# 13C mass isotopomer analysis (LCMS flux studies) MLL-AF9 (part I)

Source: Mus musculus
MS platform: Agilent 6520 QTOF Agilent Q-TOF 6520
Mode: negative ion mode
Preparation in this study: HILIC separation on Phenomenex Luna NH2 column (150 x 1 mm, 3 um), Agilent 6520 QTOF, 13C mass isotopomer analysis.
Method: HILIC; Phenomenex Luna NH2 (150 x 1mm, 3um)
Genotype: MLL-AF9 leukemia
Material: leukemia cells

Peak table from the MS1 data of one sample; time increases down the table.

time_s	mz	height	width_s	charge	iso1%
84	830.288	1.6e3	47	-	-
84	606.491	1.3e3	24	-	-
85	399.051	2.6e3	16	-	-
85	634.505	2.1e3	84	-	-
85	654.554	1.7e3	57	-	-
85	401.047	1.6e3	65	-	-
86	657.533	2.8e3	41	-	-
86	604.488	2.7e3	37	-	-
86	792.586	2.5e3	22	-	-
86	652.541	1.8e3	18	-	-
86	794.562	1.5e3	48	-	-
87	605.479	3.0e3	22	-	-
87	271.099	2.5e3	59	1	28
87	171.137	1.7e3	23	-	-
87	655.532	1.5e3	8	-	-
87	678.548	1.5e3	70	-	-
87	198.951	1.2e3	24	-	-
88	672.596	1.5e3	8	-	-
88	777.565	1.3e3	50	-	-
88	754.567	1.3e3	14	-	-
89	285.098	3.4e3	32	-	-
89	793.578	1.4e3	69	-	-
89	672.588	1.4e3	11	-	-
89	653.539	1.4e3	20	-	-
89	129.090	1.3e3	17	-	-
90	671.266	5.7e3	5	1	41
90	822.624	2.2e3	71	-	-
90	791.588	2.1e3	42	-	-
91	790.594	3.7e3	36	-	-
91	431.299	1.5e3	4	-	-
92	473.218	5.8e3	6	1	35
92	407.255	5.0e3	5	-	-
92	445.190	4.8e3	4	-	-
92	409.263	3.0e3	6	-	-
94	389.125	2.9e3	11	-	-
94	415.175	1.9e3	13	-	-
94	502.248	1.9e3	8	-	-
94	193.052	1.2e3	9	-	-
95	329.093	4.0e3	11	-	-
95	390.129	2.8e3	9	-	-
